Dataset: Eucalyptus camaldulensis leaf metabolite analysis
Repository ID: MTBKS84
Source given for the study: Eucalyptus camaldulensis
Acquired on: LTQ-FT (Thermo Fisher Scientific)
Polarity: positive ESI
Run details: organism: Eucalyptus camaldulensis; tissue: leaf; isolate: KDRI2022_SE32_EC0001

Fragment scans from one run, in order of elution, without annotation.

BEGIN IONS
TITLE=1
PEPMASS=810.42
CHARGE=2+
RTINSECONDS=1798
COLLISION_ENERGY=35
1221.57 13
1165.54 16
1164.53 28
1065.47 12
793.21 11
788.61 18
787.84 18
736.99 72
736.38 100
722.42 12
680.98 9
680.05 76
666.49 10
665.84 15
END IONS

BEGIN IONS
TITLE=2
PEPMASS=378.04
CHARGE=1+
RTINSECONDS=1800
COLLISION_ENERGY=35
309.96 100
END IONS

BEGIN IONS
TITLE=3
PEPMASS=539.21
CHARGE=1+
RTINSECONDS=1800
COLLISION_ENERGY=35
521.17 86
493.20 46
462.50 86
457.52 33
435.76 49
435.02 51
426.51 84
417.57 67
409.22 75
391.18 98
381.60 83
377.25 53
350.40 100
345.43 40
END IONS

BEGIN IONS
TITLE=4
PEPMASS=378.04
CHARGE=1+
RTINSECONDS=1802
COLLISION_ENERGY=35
309.97 100
END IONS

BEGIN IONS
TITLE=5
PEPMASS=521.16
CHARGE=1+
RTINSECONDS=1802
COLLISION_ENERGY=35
512.53 3
503.25 10
369.29 9
359.39 3
355.10 13
351.35 3
341.17 3
338.09 4
337.07 100
207.07 24
185.07 6
175.12 4
END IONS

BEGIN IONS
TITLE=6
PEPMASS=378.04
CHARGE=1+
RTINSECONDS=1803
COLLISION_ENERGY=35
309.98 100
END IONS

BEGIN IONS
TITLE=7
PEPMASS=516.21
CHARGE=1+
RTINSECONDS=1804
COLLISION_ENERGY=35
507.23 5
498.92 28
498.20 47
493.28 5
480.63 8
470.07 5
462.74 4
455.27 8
453.25 5
394.33 9
315.11 100
314.49 7
297.01 12
171.01 11
END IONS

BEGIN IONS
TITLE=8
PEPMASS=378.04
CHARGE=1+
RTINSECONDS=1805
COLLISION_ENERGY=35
309.99 100
END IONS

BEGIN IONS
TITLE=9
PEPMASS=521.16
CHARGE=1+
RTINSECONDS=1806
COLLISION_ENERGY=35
511.89 5
503.07 12
463.04 3
461.16 5
369.19 11
359.22 4
355.18 14
353.14 3
351.17 6
338.25 11
337.06 100
207.17 30
185.14 7
175.09 4
END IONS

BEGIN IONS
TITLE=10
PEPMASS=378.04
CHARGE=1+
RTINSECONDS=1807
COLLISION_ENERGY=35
309.96 100
END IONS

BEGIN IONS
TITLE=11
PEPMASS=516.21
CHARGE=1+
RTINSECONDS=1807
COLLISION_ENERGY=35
507.36 8
498.89 94
498.09 36
481.13 10
470.08 6
456.14 6
428.00 6
394.27 5
355.25 9
315.08 100
297.06 15
279.13 6
171.21 7
153.05 10
END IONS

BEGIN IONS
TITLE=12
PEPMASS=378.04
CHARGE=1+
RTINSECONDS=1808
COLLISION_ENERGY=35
309.97 100
END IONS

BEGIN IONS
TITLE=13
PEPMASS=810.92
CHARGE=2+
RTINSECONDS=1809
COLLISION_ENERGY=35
1222.55 7
1221.52 9
1165.53 15
1164.52 28
1066.55 6
1065.50 11
793.14 12
788.15 29
737.01 64
736.37 100
727.66 8
722.64 22
680.09 84
666.08 21
END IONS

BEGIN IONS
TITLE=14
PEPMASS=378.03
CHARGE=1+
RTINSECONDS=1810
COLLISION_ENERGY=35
310.00 100
END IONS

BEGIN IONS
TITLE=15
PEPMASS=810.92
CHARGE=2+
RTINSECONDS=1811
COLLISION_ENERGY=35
1222.63 7
1221.57 10
1165.55 14
1164.53 26
1065.48 11
788.14 27
737.02 71
736.34 100
723.00 11
722.36 13
680.46 37
679.80 48
666.46 10
665.83 13
END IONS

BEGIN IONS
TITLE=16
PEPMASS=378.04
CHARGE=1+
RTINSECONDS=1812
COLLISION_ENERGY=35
309.95 100
END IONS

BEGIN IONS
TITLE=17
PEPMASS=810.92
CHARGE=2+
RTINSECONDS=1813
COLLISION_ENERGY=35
1221.57 14
1165.57 14
1164.53 29
1065.52 13
793.55 11
788.52 14
787.91 17
737.01 78
736.38 100
723.04 12
722.41 13
680.50 39
679.85 53
666.09 24
END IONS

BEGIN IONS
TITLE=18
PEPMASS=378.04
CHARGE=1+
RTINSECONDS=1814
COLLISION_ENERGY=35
309.98 100
END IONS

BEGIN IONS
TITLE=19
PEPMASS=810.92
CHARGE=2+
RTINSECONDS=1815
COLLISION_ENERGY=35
1221.55 7
1165.56 10
1164.55 18
1065.49 8
994.44 4
801.67 4
793.52 8
788.10 19
737.42 9
736.56 100
722.60 14
680.46 29
679.82 31
666.09 16
END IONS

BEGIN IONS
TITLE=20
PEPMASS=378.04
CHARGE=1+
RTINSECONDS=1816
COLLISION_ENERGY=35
309.98 100
END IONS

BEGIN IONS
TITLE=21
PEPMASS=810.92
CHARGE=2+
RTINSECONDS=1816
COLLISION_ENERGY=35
1221.56 8
1165.51 9
1164.54 18
1065.44 8
793.25 6
788.14 21
737.46 7
736.57 100
727.74 6
723.04 9
722.41 9
680.45 27
679.82 32
666.05 15
END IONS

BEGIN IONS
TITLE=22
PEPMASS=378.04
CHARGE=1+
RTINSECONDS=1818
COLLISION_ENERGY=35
309.97 100
END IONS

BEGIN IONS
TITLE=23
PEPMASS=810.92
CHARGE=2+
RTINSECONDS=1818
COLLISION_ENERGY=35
1221.52 13
1165.56 15
1164.53 31
1065.48 12
793.59 12
788.52 16
787.91 18
737.00 78
736.35 100
723.14 13
722.39 13
680.48 35
679.86 57
666.06 24
END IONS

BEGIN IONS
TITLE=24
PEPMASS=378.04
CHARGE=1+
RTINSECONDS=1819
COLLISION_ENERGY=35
309.98 100
END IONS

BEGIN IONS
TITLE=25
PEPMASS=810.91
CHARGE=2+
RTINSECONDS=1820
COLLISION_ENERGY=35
1222.54 8
1221.55 12
1165.51 18
1164.53 26
1065.46 11
793.45 18
788.12 35
737.02 78
736.37 100
728.03 11
722.62 22
680.49 41
679.88 55
666.13 23
END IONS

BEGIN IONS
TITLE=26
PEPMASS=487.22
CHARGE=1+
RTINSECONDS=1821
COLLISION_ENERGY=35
356.19 3
355.18 65
336.25 2
335.15 100
317.09 3
275.11 9
203.13 2
END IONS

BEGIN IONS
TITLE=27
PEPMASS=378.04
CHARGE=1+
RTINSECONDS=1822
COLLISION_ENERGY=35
309.99 100
END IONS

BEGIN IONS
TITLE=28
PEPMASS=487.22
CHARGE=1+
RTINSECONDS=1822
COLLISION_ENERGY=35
356.29 4
355.22 62
336.21 4
335.08 100
317.20 2
275.16 8
203.18 3
END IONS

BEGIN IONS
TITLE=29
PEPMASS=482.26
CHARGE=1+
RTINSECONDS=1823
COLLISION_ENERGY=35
464.84 89
464.05 13
401.16 4
332.85 28
332.01 3
302.88 13
301.99 4
295.06 28
276.97 5
259.11 10
216.98 2
171.03 39
170.41 19
153.19 100
END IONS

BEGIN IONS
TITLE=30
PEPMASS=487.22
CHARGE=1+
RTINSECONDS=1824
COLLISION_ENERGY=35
356.27 3
355.23 64
336.13 4
335.11 100
317.09 2
275.05 9
203.04 3
END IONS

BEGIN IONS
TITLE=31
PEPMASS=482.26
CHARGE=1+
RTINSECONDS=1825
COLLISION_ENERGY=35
464.92 81
464.08 13
401.17 2
332.97 21
332.28 11
302.83 15
301.97 2
294.92 34
277.13 3
259.04 9
241.02 4
170.80 52
153.20 100
END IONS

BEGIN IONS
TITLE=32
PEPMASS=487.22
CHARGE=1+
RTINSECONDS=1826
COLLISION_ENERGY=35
356.19 2
355.20 60
336.22 3
335.10 100
317.20 3
275.09 9
203.15 3
END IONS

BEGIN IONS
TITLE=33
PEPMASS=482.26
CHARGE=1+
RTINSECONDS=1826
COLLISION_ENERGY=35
464.85 90
464.21 13
332.88 23
331.97 4
302.88 13
302.10 5
294.92 34
276.92 5
259.06 8
241.04 3
170.87 41
170.23 7
153.12 100
END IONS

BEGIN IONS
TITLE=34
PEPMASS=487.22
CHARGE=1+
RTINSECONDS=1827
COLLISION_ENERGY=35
356.28 3
355.22 66
336.15 4
335.12 100
317.17 3
275.16 10
203.13 3
END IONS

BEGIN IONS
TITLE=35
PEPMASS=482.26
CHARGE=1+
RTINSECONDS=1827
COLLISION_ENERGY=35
464.84 82
464.21 17
428.76 3
332.76 28
331.71 3
302.71 16
294.98 32
276.90 3
259.01 10
241.10 3
216.90 2
170.98 40
170.18 11
153.12 100
END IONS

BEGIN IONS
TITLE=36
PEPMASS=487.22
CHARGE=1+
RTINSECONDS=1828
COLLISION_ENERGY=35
356.34 2
355.24 58
336.15 3
335.11 100
317.11 3
275.14 8
203.09 2
END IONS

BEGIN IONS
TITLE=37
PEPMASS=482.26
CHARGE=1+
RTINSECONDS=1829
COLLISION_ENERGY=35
464.83 88
464.14 11
428.59 2
332.82 30
331.75 2
302.77 14
302.06 4
294.91 33
276.98 3
259.04 9
240.98 3
170.85 42
169.79 4
153.12 100
END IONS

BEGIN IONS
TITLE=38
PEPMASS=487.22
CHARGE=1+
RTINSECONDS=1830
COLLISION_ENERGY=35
356.21 3
355.19 60
336.21 2
335.11 100
317.20 3
275.19 9
203.12 2
END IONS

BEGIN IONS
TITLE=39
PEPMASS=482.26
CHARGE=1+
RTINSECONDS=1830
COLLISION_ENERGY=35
464.73 97
428.88 2
332.84 24
332.23 6
302.81 17
301.90 2
295.04 28
294.39 4
277.01 5
258.96 9
170.93 35
170.32 13
163.04 2
153.11 100
END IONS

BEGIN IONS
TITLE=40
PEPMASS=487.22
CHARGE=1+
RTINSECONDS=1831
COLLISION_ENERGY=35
356.27 4
355.22 59
336.20 3
335.13 100
317.16 2
275.13 10
203.07 3
END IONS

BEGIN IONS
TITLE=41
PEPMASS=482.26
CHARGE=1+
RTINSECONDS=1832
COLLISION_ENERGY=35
464.75 100
428.81 2
332.89 27
331.90 5
302.89 15
302.21 4
294.91 33
277.14 3
258.95 9
216.88 2
170.87 35
170.14 6
153.11 96
END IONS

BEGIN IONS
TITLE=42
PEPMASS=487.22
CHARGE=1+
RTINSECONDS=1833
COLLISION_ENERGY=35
356.25 4
355.20 62
336.16 4
335.13 100
317.05 3
275.11 9
203.05 3
END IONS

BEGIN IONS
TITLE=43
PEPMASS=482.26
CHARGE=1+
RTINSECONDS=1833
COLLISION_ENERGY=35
464.81 93
464.14 12
428.78 2
332.83 27
331.86 4
302.87 13
302.21 6
294.98 32
276.98 4
259.04 11
241.06 4
170.82 39
170.12 4
153.14 100
END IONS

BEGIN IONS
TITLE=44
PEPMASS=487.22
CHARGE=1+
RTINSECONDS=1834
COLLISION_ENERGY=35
356.28 3
355.21 61
336.15 3
335.14 100
317.15 2
275.17 9
203.11 3
END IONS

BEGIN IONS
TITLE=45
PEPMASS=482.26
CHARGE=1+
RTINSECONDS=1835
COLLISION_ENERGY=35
464.73 100
332.93 23
332.08 6
302.81 16
302.03 4
294.98 35
277.06 3
258.92 10
241.13 4
170.93 32
170.25 10
153.11 94
END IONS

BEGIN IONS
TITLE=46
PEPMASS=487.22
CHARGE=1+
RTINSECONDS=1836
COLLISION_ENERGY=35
356.30 3
355.22 60
336.25 3
335.13 100
317.12 3
275.12 9
203.04 3
END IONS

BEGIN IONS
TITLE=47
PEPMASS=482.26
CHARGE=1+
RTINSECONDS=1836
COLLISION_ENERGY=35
464.85 97
464.25 17
436.15 3
401.22 3
332.93 29
332.22 7
302.80 19
294.92 38
277.11 6
259.06 9
241.05 3
170.89 42
170.09 7
153.11 100
END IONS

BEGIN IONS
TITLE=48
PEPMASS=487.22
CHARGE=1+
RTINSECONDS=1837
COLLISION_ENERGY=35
356.26 3
355.21 60
336.25 3
335.12 100
317.17 2
275.18 9
245.11 2
203.06 2
END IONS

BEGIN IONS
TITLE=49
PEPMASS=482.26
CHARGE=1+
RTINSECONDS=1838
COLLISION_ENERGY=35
464.89 82
464.26 25
436.33 5
332.88 31
331.56 3
302.93 13
302.23 6
295.00 32
277.00 4
258.89 11
240.90 4
171.06 32
170.42 15
153.09 100
END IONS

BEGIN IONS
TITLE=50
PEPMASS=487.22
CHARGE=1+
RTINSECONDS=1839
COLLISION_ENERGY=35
355.18 59
336.20 3
335.12 100
317.22 3
275.08 8
203.13 2
END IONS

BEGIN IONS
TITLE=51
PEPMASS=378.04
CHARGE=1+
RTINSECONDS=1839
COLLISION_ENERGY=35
309.98 100
END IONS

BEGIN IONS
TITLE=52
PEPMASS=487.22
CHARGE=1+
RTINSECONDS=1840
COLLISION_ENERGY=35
356.19 3
355.22 60
336.21 4
335.10 100
317.17 3
275.16 10
245.14 2
203.11 3
END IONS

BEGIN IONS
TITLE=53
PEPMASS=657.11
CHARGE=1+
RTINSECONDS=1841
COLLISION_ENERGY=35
495.22 17
423.13 12
355.17 10
337.12 100
319.06 41
303.05 26
301.17 27
289.16 36
277.10 33
275.24 11
259.10 44
235.08 53
217.13 24
205.06 23
END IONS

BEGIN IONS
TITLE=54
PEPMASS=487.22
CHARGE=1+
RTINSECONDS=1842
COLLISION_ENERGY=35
356.25 3
355.22 67
336.19 4
335.12 100
319.22 2
317.13 3
275.10 10
203.16 3
END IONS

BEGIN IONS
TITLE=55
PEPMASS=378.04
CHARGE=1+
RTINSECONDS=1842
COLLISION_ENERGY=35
309.97 100
END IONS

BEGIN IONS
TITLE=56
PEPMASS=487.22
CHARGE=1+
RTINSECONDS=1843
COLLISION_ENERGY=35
356.31 3
355.23 64
336.18 3
335.09 100
319.21 3
317.12 3
275.07 10
203.10 3
END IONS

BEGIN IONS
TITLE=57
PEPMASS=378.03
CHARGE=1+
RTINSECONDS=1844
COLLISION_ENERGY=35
309.98 100
END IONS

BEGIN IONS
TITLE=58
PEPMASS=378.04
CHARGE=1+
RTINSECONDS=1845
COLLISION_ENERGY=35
309.99 100
END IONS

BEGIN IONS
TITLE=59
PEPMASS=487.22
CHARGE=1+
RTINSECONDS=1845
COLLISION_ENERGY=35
356.27 3
355.21 64
336.24 4
335.13 100
319.19 2
317.10 3
275.20 10
203.09 3
END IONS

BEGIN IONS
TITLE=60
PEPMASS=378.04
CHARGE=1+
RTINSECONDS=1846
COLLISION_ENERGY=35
309.98 100
END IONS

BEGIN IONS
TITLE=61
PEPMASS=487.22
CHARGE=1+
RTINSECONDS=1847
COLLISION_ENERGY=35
356.22 3
355.21 66
336.21 3
335.14 100
319.17 2
317.08 3
305.22 3
275.19 10
203.09 3
END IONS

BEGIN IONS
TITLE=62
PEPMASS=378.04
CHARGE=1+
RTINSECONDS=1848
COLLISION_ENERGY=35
309.98 100
END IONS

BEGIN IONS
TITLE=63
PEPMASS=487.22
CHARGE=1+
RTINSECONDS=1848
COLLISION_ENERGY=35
469.16 3
356.24 3
355.24 68
336.19 3
335.11 100
317.14 3
305.19 5
275.15 11
245.08 2
203.14 3
END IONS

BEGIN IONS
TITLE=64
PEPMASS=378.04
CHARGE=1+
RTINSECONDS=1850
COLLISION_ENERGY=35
309.96 100
END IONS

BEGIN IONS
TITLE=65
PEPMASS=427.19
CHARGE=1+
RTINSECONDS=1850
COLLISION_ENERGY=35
410.38 16
409.33 89
385.87 14
381.06 16
367.15 10
365.17 15
359.23 19
351.17 100
341.11 18
336.84 15
309.22 39
265.23 15
261.26 19
243.12 26
END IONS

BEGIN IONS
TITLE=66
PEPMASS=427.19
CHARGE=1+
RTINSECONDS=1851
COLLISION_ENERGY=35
417.79 33
409.33 49
369.21 14
360.61 9
359.41 12
351.22 100
346.24 19
340.96 20
329.09 9
313.59 9
308.28 27
265.23 13
252.19 9
166.96 11
END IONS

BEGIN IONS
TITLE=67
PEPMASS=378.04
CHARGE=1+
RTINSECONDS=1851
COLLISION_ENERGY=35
309.98 100
END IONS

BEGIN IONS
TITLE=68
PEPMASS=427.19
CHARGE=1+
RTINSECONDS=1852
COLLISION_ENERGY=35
418.84 18
418.05 16
409.14 54
369.31 18
367.20 19
359.10 9
351.18 100
341.18 20
317.52 8
308.24 14
265.35 12
261.13 9
243.04 14
167.27 12
END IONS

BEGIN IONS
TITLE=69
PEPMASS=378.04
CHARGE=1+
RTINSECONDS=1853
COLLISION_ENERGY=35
310.00 100
END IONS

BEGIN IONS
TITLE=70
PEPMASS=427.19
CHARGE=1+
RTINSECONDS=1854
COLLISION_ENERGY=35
418.17 14
417.56 18
409.28 84
402.96 9
351.23 100
346.28 11
341.02 22
336.81 23
336.08 17
275.14 8
265.23 22
262.34 9
261.20 9
150.32 8
END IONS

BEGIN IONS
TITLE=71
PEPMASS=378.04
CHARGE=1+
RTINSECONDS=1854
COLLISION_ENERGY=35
309.98 100
END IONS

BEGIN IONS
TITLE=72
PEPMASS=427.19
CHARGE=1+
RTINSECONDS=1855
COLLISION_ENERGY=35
417.85 29
409.26 70
366.98 10
361.20 10
359.39 10
351.23 100
341.24 34
336.83 10
327.25 8
317.73 9
308.04 12
248.25 13
247.11 12
243.12 12
END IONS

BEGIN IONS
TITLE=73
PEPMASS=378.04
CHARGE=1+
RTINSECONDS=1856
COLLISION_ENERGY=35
309.98 100
END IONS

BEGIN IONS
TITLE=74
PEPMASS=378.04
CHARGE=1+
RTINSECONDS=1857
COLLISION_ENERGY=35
309.98 100
END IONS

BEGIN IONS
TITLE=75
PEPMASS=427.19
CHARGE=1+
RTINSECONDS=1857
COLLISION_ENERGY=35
417.97 29
409.21 68
383.18 18
368.34 8
367.36 10
365.23 8
351.20 100
341.22 10
309.22 9
307.41 8
275.14 13
265.24 19
248.13 11
247.08 9
END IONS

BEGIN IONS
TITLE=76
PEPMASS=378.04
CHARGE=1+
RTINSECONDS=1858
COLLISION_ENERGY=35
309.94 100
END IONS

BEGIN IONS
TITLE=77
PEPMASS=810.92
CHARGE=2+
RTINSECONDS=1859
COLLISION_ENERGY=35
1221.51 7
1165.56 10
1164.52 17
1065.49 7
994.47 4
793.26 7
788.10 16
737.44 6
736.59 100
727.76 5
722.60 14
680.94 5
680.06 47
666.08 15
END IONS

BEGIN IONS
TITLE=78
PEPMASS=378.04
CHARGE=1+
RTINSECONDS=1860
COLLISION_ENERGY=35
309.94 100
END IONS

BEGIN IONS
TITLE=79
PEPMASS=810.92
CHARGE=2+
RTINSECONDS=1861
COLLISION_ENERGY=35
1221.56 15
1165.58 15
1164.55 28
1065.49 16
994.53 9
793.41 10
788.13 32
737.02 81
736.38 100
727.79 9
722.68 29
680.51 44
679.88 57
666.04 28
END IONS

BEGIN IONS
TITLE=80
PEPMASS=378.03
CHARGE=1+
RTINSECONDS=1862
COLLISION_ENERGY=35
309.96 100
END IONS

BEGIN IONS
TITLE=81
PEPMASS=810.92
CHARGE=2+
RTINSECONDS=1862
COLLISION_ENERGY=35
1222.58 5
1221.54 8
1165.56 9
1164.55 19
1066.49 5
1065.50 8
793.13 8
788.09 19
737.45 7
736.58 100
722.60 16
680.06 53
666.52 6
665.83 8
END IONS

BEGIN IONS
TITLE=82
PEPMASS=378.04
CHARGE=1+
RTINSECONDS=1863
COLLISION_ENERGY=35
309.97 100
END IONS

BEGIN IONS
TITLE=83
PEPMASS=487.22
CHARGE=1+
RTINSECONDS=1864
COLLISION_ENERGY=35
355.19 34
336.26 3
335.14 100
317.08 5
305.11 2
275.12 12
END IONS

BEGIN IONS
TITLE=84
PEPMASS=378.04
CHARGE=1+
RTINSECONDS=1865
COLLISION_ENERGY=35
309.97 100
END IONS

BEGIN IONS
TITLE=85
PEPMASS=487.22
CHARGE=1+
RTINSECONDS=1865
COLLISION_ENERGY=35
356.32 2
355.21 33
336.27 4
335.12 100
317.15 4
275.09 11
END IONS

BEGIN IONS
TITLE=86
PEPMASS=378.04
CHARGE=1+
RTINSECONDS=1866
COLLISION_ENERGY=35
309.99 100
END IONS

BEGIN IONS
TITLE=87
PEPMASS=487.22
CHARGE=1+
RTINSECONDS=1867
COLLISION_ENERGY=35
355.20 37
336.18 3
335.12 100
317.15 4
275.10 11
END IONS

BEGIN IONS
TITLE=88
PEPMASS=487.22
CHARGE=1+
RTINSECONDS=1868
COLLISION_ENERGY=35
356.19 2
355.21 38
336.17 4
335.12 100
317.06 5
275.10 11
END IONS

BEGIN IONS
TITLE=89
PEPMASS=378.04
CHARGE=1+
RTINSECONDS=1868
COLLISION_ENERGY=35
310.00 100
END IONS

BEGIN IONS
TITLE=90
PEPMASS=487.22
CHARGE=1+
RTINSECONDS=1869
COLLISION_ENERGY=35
356.29 2
355.22 38
336.21 3
335.11 100
317.09 4
275.20 11
END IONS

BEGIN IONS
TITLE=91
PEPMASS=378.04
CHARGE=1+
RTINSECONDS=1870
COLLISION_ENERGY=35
309.93 100
END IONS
